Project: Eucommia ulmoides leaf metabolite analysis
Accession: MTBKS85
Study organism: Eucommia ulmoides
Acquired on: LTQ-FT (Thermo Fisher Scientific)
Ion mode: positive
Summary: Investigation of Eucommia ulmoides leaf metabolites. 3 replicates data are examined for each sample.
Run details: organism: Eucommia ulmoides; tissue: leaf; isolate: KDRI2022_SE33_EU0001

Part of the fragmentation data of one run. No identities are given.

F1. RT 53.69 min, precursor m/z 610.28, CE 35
195.08,155;236.14,68;365.20,88;366.20,68;368.12,98;369.29,54;397.22,745;398.33,379;436.20,133;437.29,70;448.22,1000;449.24,514;577.29,152;578.28,128

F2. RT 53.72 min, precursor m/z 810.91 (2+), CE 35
666.10,141;679.88,336;680.52,231;722.41,71;723.03,66;727.75,53;736.59,1000;737.42,85;788.12,196;793.41,86;1065.45,80;1164.51,188;1165.53,98;1221.56,70

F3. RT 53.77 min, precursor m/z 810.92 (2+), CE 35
666.08,231;680.12,936;722.39,135;723.03,133;727.95,116;736.37,1000;736.99,689;788.12,293;793.17,130;994.45,73;1065.48,138;1164.53,274;1165.55,163;1221.58,125

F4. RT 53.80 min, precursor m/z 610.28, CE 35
195.12,143;236.18,63;365.25,105;366.27,53;368.20,90;397.28,822;398.30,267;436.13,147;437.24,43;448.22,1000;449.24,327;577.32,167;578.29,88;592.29,41

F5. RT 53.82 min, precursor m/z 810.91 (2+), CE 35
665.88,114;666.64,49;680.09,511;681.00,50;722.61,117;736.61,1000;737.43,92;787.88,96;788.60,76;793.51,57;1065.45,61;1164.59,181;1165.58,81;1221.55,62

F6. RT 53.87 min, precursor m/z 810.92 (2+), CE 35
666.09,156;679.82,371;680.51,243;722.64,191;736.61,1000;737.47,83;787.93,111;788.64,91;793.17,88;1065.52,85;1164.53,170;1165.55,94;1221.58,76;1222.64,45

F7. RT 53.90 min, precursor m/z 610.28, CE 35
195.08,112;236.14,60;365.25,97;366.31,71;368.22,91;397.25,760;398.28,324;436.24,128;437.20,58;448.25,1000;449.24,401;577.27,165;578.27,113

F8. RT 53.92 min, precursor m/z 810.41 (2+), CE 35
666.08,147;679.84,294;680.45,294;722.62,164;727.94,69;736.59,1000;737.44,86;788.11,201;793.66,58;1065.48,82;1164.51,159;1165.56,117;1221.55,80;1222.64,47

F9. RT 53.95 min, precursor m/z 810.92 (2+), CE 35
666.07,126;680.05,515;722.63,140;728.07,52;736.58,1000;737.47,63;788.15,178;793.60,78;1065.48,80;1164.55,174;1165.57,93;1221.62,78

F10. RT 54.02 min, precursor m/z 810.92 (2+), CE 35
666.06,150;680.06,543;680.99,49;722.65,160;736.57,1000;737.44,64;788.09,163;793.20,58;994.44,43;1065.46,71;1164.54,154;1165.55,78;1221.63,76;1222.62,45

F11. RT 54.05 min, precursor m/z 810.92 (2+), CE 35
665.89,134;666.61,117;680.07,804;681.01,88;722.61,216;727.73,80;736.36,1000;737.02,694;788.13,329;793.27,98;1065.53,117;1164.58,282;1165.59,126;1221.54,112

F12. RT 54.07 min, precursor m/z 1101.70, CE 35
339.14,49;372.34,46;485.32,161;486.22,86;607.28,91;647.30,319;665.26,1000;891.47,108;892.52,99;1043.52,184;1083.15,47;1083.80,206

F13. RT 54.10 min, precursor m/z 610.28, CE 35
195.10,132;236.20,70;365.21,100;366.26,54;368.24,92;397.22,739;398.25,306;436.23,124;437.28,49;448.25,1000;449.25,401;577.28,163;578.28,111

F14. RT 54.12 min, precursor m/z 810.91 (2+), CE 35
666.10,235;680.07,813;680.94,78;722.38,133;723.03,107;727.73,86;736.38,1000;737.01,744;788.11,304;793.53,140;1065.49,111;1164.51,273;1165.56,153;1221.58,109

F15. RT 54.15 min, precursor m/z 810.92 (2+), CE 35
666.11,146;679.85,290;680.53,230;722.69,124;727.75,46;736.57,1000;737.43,98;788.13,171;793.20,70;1065.47,77;1164.51,179;1165.53,88;1221.55,65;1222.55,51

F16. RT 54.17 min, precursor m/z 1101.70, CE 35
339.17,57;485.36,171;486.30,64;607.36,87;632.37,48;647.37,280;665.31,1000;745.32,41;891.44,86;892.33,60;970.53,56;1043.41,157;1083.62,261

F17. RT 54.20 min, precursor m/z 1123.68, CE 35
994.58,72;1065.62,1000;1105.66,253

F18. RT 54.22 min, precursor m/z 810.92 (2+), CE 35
666.08,155;680.07,532;722.42,81;723.04,68;727.72,61;736.59,1000;737.45,72;788.13,180;793.23,86;994.54,48;1065.48,71;1164.53,169;1165.60,93;1221.63,74

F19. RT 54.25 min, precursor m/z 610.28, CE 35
195.10,134;236.18,66;365.23,99;366.22,47;368.17,96;397.27,801;398.28,196;436.21,131;448.23,1000;449.24,263;577.28,187;578.26,82

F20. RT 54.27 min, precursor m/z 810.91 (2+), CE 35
666.05,140;679.88,350;680.51,218;722.67,146;727.71,50;736.60,1000;737.45,59;788.13,185;793.41,61;1065.49,72;1164.52,186;1165.59,101;1221.59,71;1222.60,46

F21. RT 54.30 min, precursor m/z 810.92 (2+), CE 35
665.84,152;666.52,117;680.06,903;681.02,92;722.68,247;736.37,1000;737.02,840;787.90,167;788.54,165;793.15,122;1065.50,136;1164.51,293;1165.58,158;1221.52,124

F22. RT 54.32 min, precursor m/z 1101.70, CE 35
339.12,74;485.37,158;486.43,73;504.25,41;607.40,110;647.29,265;665.30,1000;891.39,57;892.38,60;970.49,44;1043.51,173;1083.57,266

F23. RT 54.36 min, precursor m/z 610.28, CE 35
195.10,137;236.17,63;365.28,98;366.26,53;368.20,91;397.29,782;398.28,284;436.14,155;437.24,43;448.22,1000;449.23,354;577.31,153;578.28,98

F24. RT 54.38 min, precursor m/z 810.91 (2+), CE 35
665.88,111;666.60,69;680.08,593;680.98,54;722.62,135;727.68,56;736.58,1000;737.44,107;788.08,215;793.23,83;1065.48,79;1164.60,176;1165.55,103;1221.59,88

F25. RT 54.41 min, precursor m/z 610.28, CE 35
195.10,145;236.12,70;365.27,98;366.25,65;368.24,94;369.26,47;397.26,804;398.27,371;436.12,158;437.27,62;448.18,1000;449.24,481;577.29,174;578.31,123

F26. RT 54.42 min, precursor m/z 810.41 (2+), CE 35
666.11,140;679.87,319;680.50,226;722.60,146;727.71,54;736.59,1000;737.48,67;788.13,185;793.43,44;1065.45,79;1164.52,179;1165.54,98;1221.53,77;1222.57,46

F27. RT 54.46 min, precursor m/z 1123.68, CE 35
994.59,76;1037.63,43;1065.63,1000;1105.64,242

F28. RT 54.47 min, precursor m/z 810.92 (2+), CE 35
665.89,81;666.52,70;679.86,314;680.51,233;722.41,81;723.07,72;736.59,1000;787.87,97;788.51,82;793.18,77;1065.48,74;1164.55,161;1165.57,102;1221.56,78

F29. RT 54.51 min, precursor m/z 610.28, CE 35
195.07,134;236.16,66;365.20,99;366.22,55;368.16,99;397.22,755;398.26,341;436.22,140;437.22,49;448.23,1000;449.25,401;577.32,162;578.34,119

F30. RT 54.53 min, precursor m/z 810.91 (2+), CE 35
666.06,139;680.09,545;681.05,54;722.37,89;723.00,61;736.61,1000;737.46,76;788.18,191;793.64,62;1065.52,71;1164.54,170;1165.56,111;1221.53,60;1222.57,45

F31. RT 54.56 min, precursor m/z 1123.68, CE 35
994.58,72;1037.64,43;1065.65,1000;1066.69,41;1105.64,237

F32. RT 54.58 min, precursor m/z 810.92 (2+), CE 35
665.90,145;666.50,99;679.88,577;680.53,377;722.40,123;723.06,122;736.38,1000;737.01,713;788.13,319;793.61,127;1065.47,125;1164.53,277;1165.57,191;1221.57,122

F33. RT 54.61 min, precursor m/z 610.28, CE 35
195.08,130;236.15,63;365.19,104;366.23,60;368.25,93;397.24,794;398.24,322;436.16,160;437.28,45;448.22,1000;449.24,371;577.30,165;578.28,113;592.28,43

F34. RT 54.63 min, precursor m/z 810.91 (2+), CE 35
665.88,94;666.52,69;679.88,307;680.51,228;722.68,156;727.75,61;736.58,1000;737.48,61;788.10,201;793.45,58;1065.48,85;1164.53,176;1165.58,93;1221.57,72

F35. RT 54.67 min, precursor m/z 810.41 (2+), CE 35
666.00,147;680.01,532;722.55,157;727.72,63;736.54,1000;788.07,171;792.85,43;793.53,57;994.46,44;1065.53,84;1164.57,179;1165.62,68;1221.58,95

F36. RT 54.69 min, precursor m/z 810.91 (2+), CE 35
666.13,252;680.08,921;680.95,92;722.68,227;736.38,1000;737.03,851;788.13,331;793.58,138;1065.54,134;1066.49,66;1164.54,303;1165.57,148;1221.61,124;1222.61,67

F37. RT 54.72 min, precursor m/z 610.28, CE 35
195.08,142;236.25,71;365.23,111;366.24,62;368.13,97;397.28,793;398.29,276;436.11,157;437.15,47;448.21,1000;449.25,345;577.31,178;578.28,102;592.30,41

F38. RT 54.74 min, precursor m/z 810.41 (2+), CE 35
666.01,162;680.01,552;722.58,142;727.67,70;736.51,1000;788.09,177;792.78,42;793.54,64;994.38,44;1065.50,82;1164.52,213;1165.61,72;1221.54,84;1222.64,40

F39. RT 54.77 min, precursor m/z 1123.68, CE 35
994.59,74;1037.65,41;1065.62,1000;1105.68,246

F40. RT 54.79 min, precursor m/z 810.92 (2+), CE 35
666.12,147;680.06,541;722.67,161;727.68,46;736.59,1000;737.49,79;788.12,174;793.60,74;994.48,45;1065.43,80;1164.54,170;1165.54,100;1221.54,80;1222.67,51

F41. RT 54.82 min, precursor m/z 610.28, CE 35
195.10,146;236.16,61;365.26,112;366.25,58;368.18,96;397.27,776;398.29,284;436.13,146;437.20,49;448.20,1000;449.23,389;577.30,155;578.28,108

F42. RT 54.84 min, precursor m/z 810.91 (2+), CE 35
666.13,122;679.83,345;680.51,246;722.62,117;727.79,51;736.60,1000;737.47,75;788.12,215;793.59,65;1065.46,69;1164.52,172;1165.55,106;1221.56,71

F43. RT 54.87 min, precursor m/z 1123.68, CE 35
994.62,71;1037.68,42;1065.63,1000;1105.65,241

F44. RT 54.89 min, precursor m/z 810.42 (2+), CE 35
665.89,83;666.50,63;679.86,343;680.52,252;722.39,86;723.02,69;736.57,1000;737.48,79;788.10,173;793.19,80;1065.49,86;1164.54,170;1165.53,97;1221.58,81

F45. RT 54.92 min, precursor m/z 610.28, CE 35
195.11,136;236.18,59;365.25,101;366.24,54;368.23,98;397.28,807;398.29,265;436.15,151;437.28,45;448.23,1000;449.23,352;577.31,178;578.37,101;592.28,43

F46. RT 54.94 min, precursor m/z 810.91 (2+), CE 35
665.87,138;666.55,108;680.07,825;722.60,228;727.72,78;736.39,1000;737.00,655;787.88,176;788.60,142;793.19,122;1065.46,128;1164.54,267;1165.55,130;1221.57,116

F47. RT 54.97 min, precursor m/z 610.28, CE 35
195.07,131;236.16,64;365.25,101;366.26,48;368.27,78;397.23,767;398.25,240;436.15,146;437.27,42;448.26,1000;449.23,304;577.31,160;578.30,91

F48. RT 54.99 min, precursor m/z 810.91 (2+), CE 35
666.10,154;680.08,553;680.96,46;722.40,76;723.05,72;736.58,1000;737.47,89;788.12,194;793.32,65;1065.50,86;1164.54,173;1165.53,81;1221.54,69;1222.60,49

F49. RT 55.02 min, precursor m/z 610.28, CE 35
195.10,140;236.15,73;365.22,100;366.31,50;368.24,101;397.25,824;398.26,309;436.21,140;437.20,45;448.22,1000;449.26,375;577.30,172;578.40,98

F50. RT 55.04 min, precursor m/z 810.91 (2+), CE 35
666.18,155;679.85,317;680.50,215;722.63,138;727.69,44;736.59,1000;737.49,68;788.15,184;793.26,88;994.46,46;1065.49,76;1164.51,185;1165.56,89;1221.56,69

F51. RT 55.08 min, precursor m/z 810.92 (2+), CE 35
665.87,143;666.50,110;679.86,513;680.49,352;722.64,231;736.38,1000;737.01,724;787.92,168;788.66,111;793.63,126;1065.50,115;1164.55,274;1165.57,161;1221.61,130

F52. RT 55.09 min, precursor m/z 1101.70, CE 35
339.22,84;391.33,41;485.29,136;486.31,92;504.30,59;607.38,105;647.36,332;665.28,1000;891.56,67;892.48,55;970.57,47;988.46,49;1043.50,192;1083.56,290

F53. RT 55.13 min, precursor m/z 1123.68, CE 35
994.58,77;1037.63,41;1065.63,1000;1105.62,249

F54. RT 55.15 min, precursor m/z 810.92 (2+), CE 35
665.85,72;666.50,77;679.82,304;680.47,253;722.43,90;736.58,1000;737.46,76;787.92,94;788.52,87;793.70,76;1065.46,75;1164.49,162;1165.57,89;1221.59,73

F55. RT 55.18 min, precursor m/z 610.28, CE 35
195.11,131;236.16,64;365.22,99;366.23,44;368.22,82;397.24,758;398.26,260;436.23,146;448.27,1000;449.28,266;577.26,169;578.34,78

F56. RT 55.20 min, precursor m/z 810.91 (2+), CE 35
666.07,137;679.87,309;680.52,223;722.66,130;727.73,45;736.63,1000;788.10,167;793.25,58;1065.50,83;1164.54,170;1165.56,82;1221.56,71

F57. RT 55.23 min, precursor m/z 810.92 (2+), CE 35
666.11,199;679.83,274;680.48,302;722.54,144;727.58,47;736.61,1000;737.42,90;788.18,188;792.91,53;793.73,53;1065.43,81;1164.54,199;1165.55,99;1221.56,66

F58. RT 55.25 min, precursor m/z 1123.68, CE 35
994.59,82;1037.64,41;1065.61,1000;1105.66,251

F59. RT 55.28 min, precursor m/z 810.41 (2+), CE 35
666.08,166;680.00,589;722.57,165;727.74,50;736.53,1000;788.07,192;792.76,45;793.44,52;1065.49,80;1164.48,198;1165.62,67;1221.57,95

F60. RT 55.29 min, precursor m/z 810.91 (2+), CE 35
666.04,129;679.86,327;680.52,241;722.65,147;727.69,45;736.58,1000;737.47,69;788.08,146;793.26,82;801.65,43;1065.44,69;1164.50,180;1165.50,84;1221.55,70

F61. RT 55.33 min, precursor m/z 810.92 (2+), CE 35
666.11,225;679.80,529;680.47,376;722.64,196;736.38,1000;737.04,664;787.92,176;788.65,172;793.15,123;994.48,67;1065.48,123;1164.58,238;1165.58,147;1221.54,103

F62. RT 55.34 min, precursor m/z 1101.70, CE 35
339.21,47;485.37,146;486.35,82;504.30,47;607.28,130;647.28,220;665.33,1000;891.48,48;892.42,53;1043.41,154;1083.53,248

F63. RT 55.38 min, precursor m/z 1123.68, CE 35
994.57,79;1065.63,1000;1105.63,246

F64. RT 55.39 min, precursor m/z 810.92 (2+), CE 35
666.11,134;679.90,326;680.50,215;722.39,72;723.03,79;736.59,1000;737.46,60;788.14,164;793.57,61;994.42,41;1065.52,75;1164.53,165;1165.57,96;1221.58,82

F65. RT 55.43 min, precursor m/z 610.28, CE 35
195.11,137;236.14,61;365.23,107;366.26,51;368.22,90;397.24,769;398.24,267;436.16,146;437.29,45;448.24,1000;449.26,316;577.30,169;578.27,86;592.27,41

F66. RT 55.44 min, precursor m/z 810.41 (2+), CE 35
665.88,85;666.52,68;679.86,326;680.50,224;722.62,142;727.77,47;736.64,1000;788.13,171;793.45,55;1065.49,81;1164.53,175;1165.55,95;1221.57,76;1222.61,48

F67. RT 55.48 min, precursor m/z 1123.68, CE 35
994.59,78;1037.59,47;1065.59,1000;1105.66,250

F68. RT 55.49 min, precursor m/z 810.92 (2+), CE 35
666.09,138;679.86,334;680.52,230;722.69,158;727.68,49;736.60,1000;737.53,48;788.13,182;793.21,76;1065.44,79;1164.52,157;1165.55,94;1221.54,76;1222.58,46

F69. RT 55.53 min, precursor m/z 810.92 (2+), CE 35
666.09,147;679.84,344;680.51,246;722.59,134;727.73,59;736.58,1000;737.49,68;787.90,136;788.50,91;793.23,90;1065.51,78;1164.53,176;1165.56,96;1221.56,77

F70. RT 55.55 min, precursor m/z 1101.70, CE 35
339.18,67;485.26,124;486.37,77;504.33,69;607.26,120;647.37,271;665.31,1000;891.44,47;892.44,72;970.66,57;1043.44,184;1073.58,46;1083.66,325

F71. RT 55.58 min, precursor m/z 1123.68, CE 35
994.56,72;1037.63,40;1065.62,1000;1066.72,40;1105.65,210

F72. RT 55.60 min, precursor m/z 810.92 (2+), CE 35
666.10,141;679.87,330;680.53,247;722.39,75;723.04,81;736.58,1000;737.47,69;787.89,122;788.54,95;793.19,91;1065.49,73;1164.54,174;1165.59,100;1221.57,69

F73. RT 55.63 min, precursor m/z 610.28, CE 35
195.10,147;236.16,66;365.20,104;366.20,64;368.12,102;369.28,41;397.24,729;398.24,430;436.15,132;437.28,66;448.23,1000;449.27,561;577.27,159;578.34,150

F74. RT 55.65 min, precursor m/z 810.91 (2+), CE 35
665.87,133;666.47,105;679.85,523;680.48,315;722.69,248;736.37,1000;737.00,732;787.89,174;788.53,132;793.23,138;1065.48,121;1164.53,281;1165.55,147;1221.56,128

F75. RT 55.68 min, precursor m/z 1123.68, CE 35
994.58,75;1037.58,46;1065.64,1000;1105.64,250

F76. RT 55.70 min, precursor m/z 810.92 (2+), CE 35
666.10,158;680.07,601;722.66,150;736.59,1000;737.45,80;788.14,181;793.16,80;793.97,48;994.43,41;1065.48,98;1164.51,171;1165.57,99;1221.56,72;1222.57,54

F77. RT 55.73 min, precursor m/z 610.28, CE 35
195.10,130;236.20,59;365.23,106;366.22,56;368.16,107;397.28,758;398.28,311;436.19,135;437.25,46;448.22,1000;449.31,401;577.29,158;578.34,115

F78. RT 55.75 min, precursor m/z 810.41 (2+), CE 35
666.11,241;680.06,841;722.63,241;727.74,80;736.39,1000;737.03,726;788.16,270;793.18,101;994.48,69;1065.47,129;1164.54,290;1165.53,141;1221.56,107;1222.59,95

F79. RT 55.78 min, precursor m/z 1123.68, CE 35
994.58,71;1065.62,1000;1105.64,255

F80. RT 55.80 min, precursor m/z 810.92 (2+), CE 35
666.09,236;680.05,845;681.06,85;722.44,168;723.07,89;727.72,81;736.36,1000;736.98,711;788.12,303;793.16,124;1065.48,125;1164.55,273;1165.58,160;1221.59,120

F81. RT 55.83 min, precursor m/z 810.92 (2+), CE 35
666.08,133;680.04,520;722.62,143;727.69,48;736.60,1000;737.53,44;787.87,99;788.53,87;793.19,73;1065.47,73;1164.54,157;1165.56,93;1221.59,71;1222.60,40

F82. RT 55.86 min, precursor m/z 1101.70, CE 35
339.35,67;485.30,158;486.22,62;607.27,86;647.31,243;665.32,1000;891.33,65;892.32,57;1043.57,188;1083.54,250

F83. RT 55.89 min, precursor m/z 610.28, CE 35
195.07,135;236.16,68;365.26,93;366.24,48;368.20,92;397.24,751;398.26,242;436.22,121;448.25,1000;449.23,312;577.27,170;578.29,87

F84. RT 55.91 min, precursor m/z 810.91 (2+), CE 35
665.87,84;666.49,61;679.85,338;680.54,236;722.65,136;736.61,1000;737.45,64;787.90,112;788.52,87;793.20,78;1065.45,73;1164.54,180;1165.58,88;1221.54,76

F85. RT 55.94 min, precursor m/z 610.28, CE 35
195.08,134;236.16,64;365.24,93;366.22,55;368.21,88;397.25,762;398.28,329;436.23,133;437.29,46;448.24,1000;449.25,399;577.28,157;578.30,103

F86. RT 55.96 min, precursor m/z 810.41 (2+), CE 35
666.00,147;680.03,556;722.40,89;723.01,53;727.64,48;736.52,1000;788.06,198;793.27,71;994.49,45;1065.48,78;1164.49,208;1165.63,82;1221.55,84

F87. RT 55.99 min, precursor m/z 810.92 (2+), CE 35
666.11,153;679.85,374;680.50,218;722.63,130;727.73,59;736.58,1000;737.47,70;788.11,228;793.23,82;1065.47,89;1066.50,45;1164.54,183;1165.57,87;1221.58,71

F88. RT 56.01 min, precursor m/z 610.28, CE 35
195.12,130;236.14,64;365.23,101;366.26,47;368.18,101;397.26,773;398.30,229;436.16,152;448.23,1000;449.26,288;577.29,166;578.28,76

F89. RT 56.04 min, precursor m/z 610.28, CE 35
195.09,146;236.15,61;365.25,101;366.31,60;368.20,87;397.26,755;398.25,371;436.15,159;437.25,56;448.22,1000;449.26,461;577.30,160;578.27,124;592.27,41

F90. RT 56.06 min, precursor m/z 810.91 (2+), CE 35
666.12,219;679.86,500;680.55,388;722.61,248;736.39,1000;737.01,612;787.85,163;788.52,150;793.64,112;1065.49,131;1164.53,252;1165.54,150;1221.57,101;1222.58,81

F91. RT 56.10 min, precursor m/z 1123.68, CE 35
994.62,75;1065.63,1000;1105.64,244
